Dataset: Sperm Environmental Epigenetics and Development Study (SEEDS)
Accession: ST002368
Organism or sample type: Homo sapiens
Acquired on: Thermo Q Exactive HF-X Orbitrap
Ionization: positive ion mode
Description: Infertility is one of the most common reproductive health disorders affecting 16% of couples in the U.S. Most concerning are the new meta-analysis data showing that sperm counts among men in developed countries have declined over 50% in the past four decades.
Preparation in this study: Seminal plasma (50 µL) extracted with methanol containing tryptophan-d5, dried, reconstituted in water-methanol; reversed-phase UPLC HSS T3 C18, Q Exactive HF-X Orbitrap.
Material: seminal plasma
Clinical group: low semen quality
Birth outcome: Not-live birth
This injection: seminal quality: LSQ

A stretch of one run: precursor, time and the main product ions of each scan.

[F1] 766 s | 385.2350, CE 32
371.118 / 999; 251.073 / 345; 246.123 / 432; 213.023 / 496; 160.955 / 306; 80.948 / 406

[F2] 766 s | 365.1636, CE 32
351.148 / 999; 336.931 / 84; 333.137 / 357; 315.128 / 54; 218.869 / 41

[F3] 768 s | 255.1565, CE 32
255.158 / 999; 241.004 / 301; 240.937 / 160; 227.027 / 131; 226.988 / 183; 222.993 / 461; 213.010 / 419; 208.978 / 317; 196.958 / 133; 196.919 / 170;
194.998 / 204; 164.989 / 154; 139.072 / 180; 84.960 / 831

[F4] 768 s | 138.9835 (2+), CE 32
119.684 / 973; 113.419 / 845; 83.518 / 941; 56.242 / 999

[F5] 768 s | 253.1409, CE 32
253.141 / 999; 238.946 / 247; 224.934 / 106; 221.156 / 99; 220.938 / 79; 206.926 / 115; 197.124 / 109; 193.017 / 95; 175.007 / 129; 163.007 / 100;
98.984 / 843; 95.086 / 68; 84.960 / 513; 80.947 / 92

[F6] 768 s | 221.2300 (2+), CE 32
203.223 / 372; 175.112 / 418; 175.006 / 710; 163.007 / 999; 161.096 / 143; 161.013 / 281; 160.990 / 185; 144.996 / 219; 129.139 / 811; 112.112 / 473;
85.028 / 330; 84.960 / 292; 71.086 / 146; 57.070 / 227

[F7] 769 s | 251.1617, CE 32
236.992 / 124; 219.056 / 102; 218.980 / 123; 206.983 / 220; 188.971 / 131; 174.991 / 88; 173.044 / 75; 173.012 / 299; 161.011 / 209; 158.993 / 76;
143.000 / 102; 99.081 / 90; 98.984 / 999; 84.960 / 92

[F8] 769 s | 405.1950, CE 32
391.179 / 999; 387.176 / 72; 373.169 / 677; 355.156 / 65; 305.107 / 42; 291.090 / 686; 273.079 / 458; 265.113 / 33; 183.033 / 77; 165.021 / 80;
56.965 / 53

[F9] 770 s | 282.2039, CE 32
282.202 / 999; 264.180 / 54; 253.880 / 62; 250.178 / 881; 213.884 / 37; 187.140 / 27; 134.096 / 27; 119.087 / 31; 84.959 / 37

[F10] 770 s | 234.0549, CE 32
220.031 / 256; 202.047 / 999; 174.053 / 699; 173.048 / 171; 156.041 / 290; 145.049 / 871; 142.979 / 212; 132.958 / 246; 102.948 / 240; 90.948 / 308;
84.960 / 282; 72.937 / 315; 71.930 / 204; 55.935 / 284

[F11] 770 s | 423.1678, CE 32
409.156 / 330; 405.184 / 168; 391.141 / 999; 373.167 / 154; 363.132 / 100; 337.130 / 458; 319.121 / 427; 291.050 / 500; 237.038 / 105; 219.031 / 108;
203.023 / 143; 185.011 / 257; 184.003 / 139; 182.996 / 102

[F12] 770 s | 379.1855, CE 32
379.185 / 999; 279.094 / 39; 172.049 / 15; 116.993 / 12; 80.095 / 7

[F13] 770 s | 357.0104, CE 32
357.411 / 6; 357.366 / 6; 357.204 / 999; 356.992 / 6

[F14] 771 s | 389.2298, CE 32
389.233 / 999; 375.202 / 150; 371.222 / 20; 357.198 / 78; 335.131 / 13; 307.066 / 13; 289.053 / 32; 281.084 / 152; 279.068 / 17; 263.075 / 17;
192.996 / 42; 182.975 / 31; 180.996 / 13; 72.937 / 12

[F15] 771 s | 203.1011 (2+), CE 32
196.595 / 165; 196.093 / 886; 189.015 / 106; 187.590 / 203; 187.088 / 999; 185.097 / 562; 178.084 / 200; 174.098 / 129; 157.101 / 149; 156.962 / 193;
147.080 / 123; 133.065 / 164; 110.957 / 171; 84.960 / 167

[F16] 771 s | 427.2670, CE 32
427.268 / 999; 413.162 / 12; 395.140 / 10; 391.143 / 20; 389.143 / 18; 341.128 / 6; 337.134 / 9; 291.053 / 8; 289.052 / 5; 281.081 / 7

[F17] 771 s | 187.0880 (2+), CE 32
191.059 / 183; 173.047 / 648; 173.013 / 175; 154.962 / 222; 145.101 / 152; 141.014 / 209; 140.940 / 819; 131.085 / 151; 122.930 / 999; 109.101 / 380;
108.960 / 221; 100.991 / 145; 90.903 / 204; 84.960 / 181

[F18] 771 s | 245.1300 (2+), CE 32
373.167 / 491; 231.037 / 558; 227.255 / 398; 223.134 / 300; 218.867 / 419; 217.955 / 398; 201.023 / 400; 199.943 / 423; 196.093 / 632; 187.089 / 557;
183.913 / 999; 99.080 / 518; 62.060 / 518; 57.070 / 391

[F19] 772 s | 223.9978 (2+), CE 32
228.023 / 67; 226.044 / 999; 208.030 / 78; 195.912 / 61; 177.994 / 45; 167.971 / 30; 163.976 / 75; 159.983 / 58; 149.961 / 86; 145.967 / 109;
127.956 / 63; 105.934 / 61

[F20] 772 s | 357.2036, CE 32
357.204 / 999; 356.999 / 5

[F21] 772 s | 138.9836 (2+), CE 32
276.538 / 999; 130.542 / 910

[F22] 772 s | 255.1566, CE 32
255.159 / 841; 241.005 / 407; 240.938 / 208; 226.983 / 265; 222.995 / 452; 213.010 / 389; 208.979 / 345; 196.957 / 176; 196.919 / 182; 194.999 / 250;
190.967 / 152; 164.989 / 278; 139.073 / 195; 84.960 / 999

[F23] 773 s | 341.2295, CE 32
341.233 / 999; 323.222 / 42; 302.798 / 24; 208.880 / 23; 145.000 / 25

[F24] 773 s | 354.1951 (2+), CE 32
571.626 / 318; 392.203 / 278; 391.178 / 999; 373.167 / 925; 317.207 / 544; 302.793 / 345; 275.292 / 306; 273.086 / 303; 98.621 / 240; 98.481 / 317;
80.948 / 281; 71.173 / 219

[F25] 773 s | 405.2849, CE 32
391.179 / 920; 373.168 / 999; 355.158 / 84; 291.090 / 291; 277.219 / 30; 273.080 / 162; 195.034 / 30; 183.035 / 32

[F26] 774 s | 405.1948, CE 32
405.194 / 100; 391.178 / 619; 373.279 / 30; 373.169 / 999; 355.157 / 197; 319.121 / 30; 291.091 / 175; 273.080 / 93; 265.071 / 153; 247.060 / 110;
197.048 / 33; 183.033 / 56; 165.022 / 41; 56.965 / 36

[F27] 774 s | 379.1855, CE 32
379.184 / 999; 361.172 / 74; 339.191 / 33; 279.097 / 15; 155.010 / 20

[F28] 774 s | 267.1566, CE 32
267.154 / 999; 248.256 / 16; 236.858 / 21; 235.164 / 51; 222.993 / 18; 222.886 / 29; 220.951 / 15; 108.951 / 16; 106.963 / 39; 104.947 / 19;
84.960 / 30; 81.070 / 15; 80.947 / 20

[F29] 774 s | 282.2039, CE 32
264.180 / 138; 253.882 / 54; 250.178 / 999; 226.130 / 57; 225.125 / 61; 212.114 / 169; 208.117 / 61; 207.115 / 47; 200.200 / 43; 198.099 / 97;
194.104 / 60; 184.081 / 54; 183.114 / 43; 84.959 / 58

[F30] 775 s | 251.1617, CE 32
251.162 / 729; 236.992 / 114; 219.058 / 99; 218.980 / 132; 206.979 / 272; 191.023 / 114; 188.970 / 185; 174.994 / 87; 173.012 / 361; 161.011 / 288;
143.001 / 90; 99.081 / 111; 98.984 / 999; 84.960 / 97

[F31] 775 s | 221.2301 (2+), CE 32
207.014 / 189; 203.224 / 319; 175.006 / 781; 163.006 / 999; 161.016 / 365; 160.990 / 269; 144.995 / 297; 129.139 / 697; 118.980 / 177; 112.113 / 325;
99.080 / 186; 95.086 / 164; 84.960 / 333; 71.086 / 170

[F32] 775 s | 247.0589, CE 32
233.045 / 999; 232.929 / 330; 219.026 / 982; 215.031 / 319; 214.917 / 186; 203.032 / 423; 201.015 / 508; 200.948 / 177; 189.018 / 584; 184.912 / 373;
183.913 / 189; 171.007 / 370; 158.927 / 219; 84.960 / 410

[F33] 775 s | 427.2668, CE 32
413.166 / 594; 395.141 / 707; 391.145 / 663; 389.139 / 643; 377.130 / 635; 373.135 / 549; 371.132 / 999; 323.113 / 325; 319.115 / 245; 305.100 / 238;
189.006 / 227; 174.102 / 224

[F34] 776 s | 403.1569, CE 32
403.153 / 94; 389.141 / 345; 371.130 / 999; 357.190 / 67; 299.108 / 66; 269.100 / 35; 243.046 / 77; 213.036 / 183; 192.995 / 39; 179.015 / 42;
166.980 / 42; 91.054 / 35; 72.937 / 67; 55.935 / 49

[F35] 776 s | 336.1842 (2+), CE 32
374.170 / 151; 373.169 / 999; 355.160 / 648; 318.216 / 579; 300.204 / 510; 299.201 / 300; 218.869 / 244; 218.127 / 231; 216.150 / 152; 215.145 / 202;
202.871 / 173; 200.115 / 171; 133.064 / 158; 109.103 / 157

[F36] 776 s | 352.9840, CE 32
320.232 / 760; 302.222 / 999; 274.979 / 702; 266.983 / 398; 84.959 / 458

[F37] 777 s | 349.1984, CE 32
349.197 / 999; 299.199 / 12; 272.981 / 26; 215.144 / 5; 139.016 / 6; 71.049 / 5

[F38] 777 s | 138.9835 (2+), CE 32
76.283 / 913; 62.935 / 999

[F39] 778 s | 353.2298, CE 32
353.234 / 999; 339.847 / 27; 324.952 / 37; 321.238 / 55; 303.224 / 39

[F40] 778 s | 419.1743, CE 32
373.171 / 999; 221.069 / 876

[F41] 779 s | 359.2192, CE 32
359.219 / 999

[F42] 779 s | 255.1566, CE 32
255.158 / 633; 241.004 / 355; 240.939 / 189; 226.982 / 241; 222.995 / 469; 213.010 / 483; 208.979 / 409; 199.133 / 198; 195.000 / 220; 181.122 / 167;
164.987 / 199; 163.029 / 177; 139.073 / 181; 84.960 / 999

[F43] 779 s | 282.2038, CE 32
264.186 / 207; 253.880 / 54; 250.177 / 999; 240.181 / 70; 226.130 / 52; 212.111 / 40; 194.103 / 66; 183.109 / 51; 168.090 / 185; 167.087 / 56;
156.090 / 48; 155.086 / 44; 84.959 / 73; 80.948 / 44

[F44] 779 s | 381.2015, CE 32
381.200 / 999; 367.143 / 27; 302.796 / 19; 191.773 / 17; 80.948 / 20

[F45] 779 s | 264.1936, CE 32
264.190 / 999; 208.120 / 85; 194.105 / 142; 193.099 / 84; 148.857 / 65; 146.975 / 64; 84.960 / 125; 72.938 / 60; 57.070 / 67

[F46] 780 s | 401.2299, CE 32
401.225 / 999; 399.208 / 610; 383.203 / 195; 370.140 / 207; 329.110 / 546; 316.112 / 300; 261.186 / 280; 163.032 / 183; 145.017 / 227; 127.007 / 171;
50.906 / 164

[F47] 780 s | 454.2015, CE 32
422.167 / 999; 404.151 / 341; 390.145 / 293; 190.873 / 264; 107.870 / 192; 102.973 / 221; 90.975 / 213

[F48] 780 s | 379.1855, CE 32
379.185 / 999; 361.175 / 12; 279.097 / 17; 172.047 / 12; 116.992 / 12; 77.969 / 8

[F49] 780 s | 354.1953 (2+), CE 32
405.194 / 68; 392.181 / 115; 391.179 / 796; 374.172 / 148; 373.169 / 999; 318.215 / 64; 317.211 / 475; 299.200 / 375; 281.189 / 112; 265.113 / 61;
201.128 / 73; 185.096 / 152; 167.086 / 66; 71.086 / 65

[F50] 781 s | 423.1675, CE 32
409.150 / 128; 391.142 / 999; 373.138 / 113; 337.131 / 578; 319.121 / 430; 301.110 / 128; 295.084 / 51; 277.073 / 57; 249.085 / 47; 237.043 / 73;
225.043 / 60; 223.027 / 72; 221.047 / 76; 219.031 / 51

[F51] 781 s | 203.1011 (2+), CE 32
196.094 / 386; 187.089 / 412; 185.097 / 999; 175.112 / 139; 161.132 / 208; 161.096 / 268; 157.102 / 332; 147.081 / 425; 143.085 / 230; 133.065 / 289;
129.070 / 200; 121.065 / 124; 119.086 / 172; 105.070 / 250

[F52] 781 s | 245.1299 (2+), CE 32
391.179 / 180; 373.166 / 495; 231.036 / 301; 223.136 / 396; 218.869 / 167; 217.954 / 216; 201.023 / 196; 196.093 / 810; 187.088 / 750; 185.096 / 999;
183.912 / 405; 173.049 / 323; 99.081 / 592; 84.960 / 159

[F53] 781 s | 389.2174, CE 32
375.201 / 999; 371.130 / 458; 357.194 / 317; 335.132 / 77; 319.099 / 166; 293.087 / 87; 281.084 / 839; 279.068 / 117; 220.989 / 84; 208.989 / 86;
204.995 / 87; 192.995 / 247; 182.974 / 228; 180.995 / 96

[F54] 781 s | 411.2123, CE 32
411.209 / 169; 397.197 / 999; 379.186 / 389; 361.176 / 98; 283.091 / 67; 265.081 / 57

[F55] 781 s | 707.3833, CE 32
707.384 / 545; 689.371 / 40; 405.195 / 57; 391.179 / 758; 373.169 / 999; 355.158 / 341; 265.113 / 58; 247.105 / 41

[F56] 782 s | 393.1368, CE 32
393.135 / 492; 379.190 / 92; 339.127 / 999; 321.117 / 765; 303.108 / 212; 279.070 / 84; 239.039 / 146; 227.039 / 115; 225.023 / 140; 223.044 / 152;
221.028 / 102; 187.008 / 80; 171.011 / 79; 149.024 / 80

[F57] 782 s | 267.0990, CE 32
267.096 / 999; 249.143 / 88; 235.173 / 89; 106.964 / 65; 57.935 / 69

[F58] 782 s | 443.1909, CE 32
443.190 / 999; 425.181 / 50; 411.165 / 205; 397.151 / 520; 379.144 / 98; 361.130 / 117; 315.079 / 47; 269.891 / 46; 245.232 / 40; 166.083 / 48;
80.948 / 61

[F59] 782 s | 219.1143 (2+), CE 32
205.012 / 999; 201.128 / 132; 201.047 / 145; 196.094 / 174; 191.057 / 256; 187.089 / 189; 187.000 / 265; 173.049 / 237; 173.011 / 650; 161.011 / 723;
158.995 / 204; 142.999 / 224; 116.984 / 154; 99.081 / 219

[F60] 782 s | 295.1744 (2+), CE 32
281.913 / 439; 280.922 / 278; 277.216 / 861; 268.906 / 610; 266.824 / 279; 254.888 / 340; 250.893 / 999; 248.902 / 339; 236.879 / 787; 221.118 / 414;
218.869 / 240; 208.883 / 631; 190.874 / 390; 85.029 / 236
